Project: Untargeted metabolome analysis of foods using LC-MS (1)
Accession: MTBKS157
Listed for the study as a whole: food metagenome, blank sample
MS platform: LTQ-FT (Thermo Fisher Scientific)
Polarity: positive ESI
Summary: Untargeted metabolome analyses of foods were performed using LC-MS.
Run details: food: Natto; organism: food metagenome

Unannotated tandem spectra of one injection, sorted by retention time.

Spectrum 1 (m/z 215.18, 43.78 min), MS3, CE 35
peak peak_mz height
1 69.923 1000
2 169.138 752
3 197.087 249

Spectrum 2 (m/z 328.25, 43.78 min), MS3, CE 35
peak peak_mz height
1 215.154 1000
2 211.097 976
3 197.105 361
4 183.098 131
5 310.003 111

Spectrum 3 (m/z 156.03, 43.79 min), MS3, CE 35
peak peak_mz height
1 87.911 1000
2 138.027 558
3 136.120 98
4 128.015 90
5 120.943 59
6 69.965 58
7 84.006 46
8 85.946 40

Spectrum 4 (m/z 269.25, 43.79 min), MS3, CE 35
peak peak_mz height
1 156.183 1000
2 155.160 64
3 225.242 56

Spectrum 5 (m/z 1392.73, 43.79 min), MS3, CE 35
peak peak_mz height
1 1001.614 1000
2 1116.570 971
3 1293.858 913
4 1374.809 785
5 1320.635 743
6 1364.746 724
7 1117.539 475
8 973.544 353
9 978.889 345
10 1347.653 324
11 916.371 287
12 935.255 271
13 775.661 270
14 1294.727 230
15 1019.576 227
16 784.702 219
17 902.877 219
18 772.531 207
19 1056.028 194
20 1357.727 191
21 996.783 188
22 1216.815 172
23 685.590 151
24 721.673 151
25 1348.707 138
26 1086.543 126
27 830.490 121
28 831.545 113
29 1276.672 107
30 1203.834 107
31 1277.780 102
32 649.608 89
33 1358.865 77
34 1380.523 70
35 1074.001 58
36 528.315 58

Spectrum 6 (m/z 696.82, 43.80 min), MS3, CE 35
peak peak_mz height
1 640.367 1000
2 631.362 869
3 606.447 790
4 674.130 698
5 582.279 381
6 482.646 357
7 615.546 347
8 298.194 272
9 617.535 248
10 558.030 248
11 553.431 194
12 312.242 156
13 664.661 135
14 315.432 95
15 483.302 63

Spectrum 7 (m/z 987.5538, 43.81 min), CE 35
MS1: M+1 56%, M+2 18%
peak peak_mz height
1 775.450 1000
2 608.404 847
3 591.447 310
4 776.458 297
5 868.491 246
6 898.461 237
7 609.403 211
8 563.284 166
9 799.420 148
10 969.565 116
11 869.466 114
12 590.613 113
13 817.473 108
14 899.519 91
15 580.381 87
16 592.388 69
17 395.311 67
18 493.263 66
19 970.573 48
20 495.307 47
21 800.488 46
22 700.414 42
23 818.532 41
24 573.467 41

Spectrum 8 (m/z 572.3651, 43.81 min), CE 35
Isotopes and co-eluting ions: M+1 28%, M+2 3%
peak peak_mz height
1 441.223 1000
2 554.134 477
3 360.250 446
4 312.082 222
5 229.141 218
6 440.169 163
7 413.273 159
8 213.122 156
9 243.130 124
10 261.117 115
11 359.234 105
12 342.044 95
13 455.299 75
14 260.113 56
15 536.294 56
16 228.149 55
17 526.341 55
18 267.078 50
19 242.137 46
20 201.051 44

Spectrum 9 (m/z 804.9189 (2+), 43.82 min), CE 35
peak peak_mz height
1 1392.864 1000
2 696.850 533
3 640.361 322
4 786.328 193
5 639.478 177
6 683.051 175
7 725.129 135
8 620.628 134
9 1293.619 127
10 564.312 126
11 1016.511 117
12 356.154 109
13 477.214 105
14 691.431 95
15 473.374 87
16 443.237 86
17 729.613 83
18 487.702 82
19 737.228 78
20 560.365 78
21 1067.087 77
22 658.620 75
23 761.491 74
24 721.397 74
25 687.321 74
26 757.503 73
27 774.167 72
28 825.672 71
29 601.118 68
30 787.567 64
31 985.729 63
32 1109.615 63
33 326.387 62
34 571.689 62
35 677.392 62
36 578.343 60

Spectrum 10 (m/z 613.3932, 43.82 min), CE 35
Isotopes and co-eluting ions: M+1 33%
peak peak_mz height
1 330.231 1000
2 331.173 149
3 595.310 96
4 429.273 84
5 199.090 49
6 312.155 42
7 482.143 41

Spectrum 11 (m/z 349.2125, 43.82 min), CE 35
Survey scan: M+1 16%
peak peak_mz height
1 156.055 1000
2 331.239 63
3 303.131 42

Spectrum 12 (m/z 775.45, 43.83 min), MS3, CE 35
peak peak_mz height
1 686.449 1000
2 587.266 442
3 669.423 363
4 461.114 295
5 570.427 288
6 488.211 231
7 668.349 208
8 651.393 204
9 758.465 204
10 740.481 181
11 471.322 171
12 658.439 141
13 362.234 135
14 559.370 131
15 521.427 128
16 550.206 105
17 552.144 104
18 473.333 103
19 757.407 96
20 445.039 87
21 678.371 83
22 443.041 76
23 704.529 73
24 569.283 73
25 341.190 56

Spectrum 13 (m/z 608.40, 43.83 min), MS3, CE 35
peak peak_mz height
1 591.488 1000
2 563.275 381
3 590.546 336
4 382.272 217
5 580.416 134
6 480.347 85
7 495.397 78
8 492.100 69
9 325.388 66
10 367.168 57
11 339.233 55
12 452.479 50

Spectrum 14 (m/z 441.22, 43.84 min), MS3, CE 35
peak peak_mz height
1 413.292 1000
2 342.148 464
3 328.142 286
4 213.122 205
5 229.168 201
6 312.290 148
7 370.220 106
8 423.342 103
9 294.361 85
10 395.115 81
11 378.299 72
12 324.254 67
13 211.191 57
14 396.242 54
15 184.934 43

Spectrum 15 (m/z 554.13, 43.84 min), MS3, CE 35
peak peak_mz height
1 526.141 1000
2 536.387 923
3 455.208 807
4 441.235 513
5 437.208 403
6 423.238 350
7 509.269 270
8 342.328 237
9 378.196 178
10 508.088 157
11 312.138 128
12 425.277 111
13 413.361 93
14 427.405 75
15 395.505 70
16 409.058 61
17 526.872 49
18 396.307 43

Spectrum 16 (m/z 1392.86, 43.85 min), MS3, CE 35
peak peak_mz height
1 1293.920 1000
2 1364.836 792
3 978.469 734
4 1374.846 608
5 973.792 600
6 1001.819 462
7 1331.737 450
8 902.995 401
9 1074.086 387
10 1152.817 366
11 622.631 351
12 1039.826 263
13 716.810 253
14 996.504 219
15 1238.369 210
16 1307.503 203
17 623.435 160
18 1277.987 151
19 816.565 118
20 676.310 110

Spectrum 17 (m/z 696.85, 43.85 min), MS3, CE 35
peak peak_mz height
1 582.099 1000
2 558.900 585
3 544.541 565
4 591.057 552
5 510.375 451
6 647.897 425
7 491.575 220
8 432.110 118

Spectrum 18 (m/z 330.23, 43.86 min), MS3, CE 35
peak peak_mz height
1 199.002 1000
2 312.180 313
3 233.155 164
4 171.046 137
5 294.130 73

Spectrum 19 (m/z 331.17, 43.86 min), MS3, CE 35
peak peak_mz height
1 200.105 1000
2 199.200 739
3 313.228 630
4 234.128 321
5 171.019 197
6 233.170 108
7 172.058 103
8 182.124 98
9 218.144 89
10 295.071 74
11 269.045 48

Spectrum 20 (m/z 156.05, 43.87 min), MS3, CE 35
peak peak_mz height
1 87.978 1000
2 138.020 610
3 100.012 271
4 136.096 126
5 128.020 84
6 70.002 76
7 114.166 45
8 120.914 44
9 83.939 43
10 85.011 42

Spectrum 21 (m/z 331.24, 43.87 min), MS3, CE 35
peak peak_mz height
1 303.265 1000
2 285.212 69
3 259.171 67
4 302.057 64

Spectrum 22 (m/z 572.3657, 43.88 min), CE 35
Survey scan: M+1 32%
peak peak_mz height
1 441.202 1000
2 360.158 462
3 554.424 312
4 312.149 219
5 229.062 206
6 413.278 133
7 213.079 119
8 243.183 117
9 260.979 98
10 342.197 88
11 526.458 61
12 553.725 52
13 267.248 51
14 455.148 51

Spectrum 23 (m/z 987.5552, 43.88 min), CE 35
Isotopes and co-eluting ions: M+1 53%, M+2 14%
peak peak_mz height
1 608.380 1000
2 775.442 955
3 776.512 350
4 591.396 310
5 609.419 292
6 868.494 290
7 898.480 240
8 817.441 152
9 869.599 144
10 799.461 134
11 590.517 124
12 563.377 119
13 592.376 117
14 899.480 107
15 969.544 103
16 580.400 92
17 493.335 82
18 495.284 75
19 970.526 74
20 395.208 69
21 492.173 64
22 818.518 61
23 800.486 51
24 705.389 50
25 438.267 49
26 621.196 44
27 325.194 42
28 564.459 41
29 450.327 40

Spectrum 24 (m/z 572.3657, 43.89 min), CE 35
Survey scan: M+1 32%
peak peak_mz height
1 441.223 1000
2 360.194 478
3 554.304 375
4 229.025 229
5 442.293 226
6 312.137 191
7 261.136 125
8 413.245 118
9 243.092 110
10 555.418 99
11 213.057 96
12 361.209 79
13 342.256 78
14 526.313 68
15 455.111 50
16 267.059 42

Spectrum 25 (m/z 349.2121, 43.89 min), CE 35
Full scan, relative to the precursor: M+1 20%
peak peak_mz height
1 156.135 1000
2 331.169 62
3 303.168 42

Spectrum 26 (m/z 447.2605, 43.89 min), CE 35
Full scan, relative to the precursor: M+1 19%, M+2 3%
peak peak_mz height
1 316.138 1000
2 245.062 710
3 300.173 559
4 401.346 252
5 429.363 244
6 217.139 214
7 332.207 156
8 263.098 125
9 202.996 111
10 334.189 104
11 169.047 94
12 279.248 81
13 287.186 49
14 282.099 44

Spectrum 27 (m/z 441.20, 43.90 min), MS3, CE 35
peak peak_mz height
1 413.210 1000
2 342.138 495
3 229.128 289
4 328.113 255
5 312.122 253
6 213.066 187
7 423.148 164
8 378.116 123
9 395.163 106
10 370.299 105
11 185.090 85
12 294.376 81
13 211.085 75
14 396.257 72
15 324.118 71

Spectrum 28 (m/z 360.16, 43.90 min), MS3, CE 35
peak peak_mz height
1 229.135 1000
2 201.127 96
3 342.139 50

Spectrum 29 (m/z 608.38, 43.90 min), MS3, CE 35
peak peak_mz height
1 591.472 1000
2 563.298 636
3 590.596 581
4 382.338 171
5 580.447 170
6 492.192 108
7 495.253 69
8 254.079 63
9 480.288 54
10 325.223 49
11 573.469 48
12 367.220 40

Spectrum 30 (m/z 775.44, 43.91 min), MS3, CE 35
peak peak_mz height
1 686.433 1000
2 587.383 575
3 668.476 295
4 669.507 209
5 488.288 195
6 570.447 185
7 461.193 181
8 651.457 157
9 758.491 144
10 473.165 141
11 569.580 122
12 658.472 102
13 460.522 98
14 362.189 85
15 559.513 84
16 740.392 81
17 757.464 79
18 552.418 73
19 571.605 55
20 678.414 52
21 471.217 51
22 521.306 48
23 344.049 48
24 443.137 42

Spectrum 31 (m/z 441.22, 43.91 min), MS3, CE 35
peak peak_mz height
1 413.273 1000
2 342.191 435
3 328.122 283
4 312.215 265
5 229.070 252
6 213.088 204
7 423.288 182
8 324.180 104
9 370.239 91
10 395.146 73
11 378.129 71
12 185.003 63
13 267.086 55
14 396.242 41

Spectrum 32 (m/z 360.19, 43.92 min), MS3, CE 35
peak peak_mz height
1 229.061 1000
2 201.034 73
3 342.196 56

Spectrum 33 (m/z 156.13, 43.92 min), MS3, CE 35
peak peak_mz height
1 87.939 1000
2 138.086 669
3 136.071 199
4 127.909 94
5 99.976 91
6 69.977 84
7 68.967 72
8 85.925 47
9 121.009 47

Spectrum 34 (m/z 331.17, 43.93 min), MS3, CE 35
peak peak_mz height
1 303.323 1000
2 313.319 51
3 274.864 43

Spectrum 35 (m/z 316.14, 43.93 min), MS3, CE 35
peak peak_mz height
1 245.035 1000
2 247.140 258
3 169.052 151
4 288.052 93
5 219.102 78
6 271.201 67
7 217.190 59
8 298.163 48

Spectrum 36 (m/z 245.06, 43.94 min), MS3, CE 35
peak peak_mz height
1 217.120 1000

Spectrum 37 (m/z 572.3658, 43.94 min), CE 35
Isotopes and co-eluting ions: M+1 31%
peak peak_mz height
1 441.224 1000
2 360.166 391
3 554.367 296
4 229.066 191
5 312.129 169
6 413.311 134
7 261.064 106
8 243.066 104
9 213.087 101
10 526.272 72
11 455.150 66
12 342.041 60
13 267.167 52
14 553.763 48

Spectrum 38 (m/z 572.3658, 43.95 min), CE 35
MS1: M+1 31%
peak peak_mz height
1 441.264 1000
2 360.190 457
3 554.287 384
4 312.140 213
5 442.306 202
6 229.045 194
7 261.093 140
8 413.213 125
9 243.087 122
10 213.021 116
11 555.328 114
12 342.141 73
13 526.294 70
14 455.315 60
15 361.227 52
16 267.200 49

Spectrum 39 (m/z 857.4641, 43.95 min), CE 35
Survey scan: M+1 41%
peak peak_mz height
1 613.425 1000
2 595.316 635
3 577.239 212
4 585.432 188
5 482.360 161
6 500.212 155
7 612.436 140
8 549.335 126
9 481.730 70
10 524.337 62
11 657.321 60
12 839.504 54
13 544.200 49
14 464.875 40

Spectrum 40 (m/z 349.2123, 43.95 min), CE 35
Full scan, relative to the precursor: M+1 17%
peak peak_mz height
1 156.028 1000
2 331.300 49
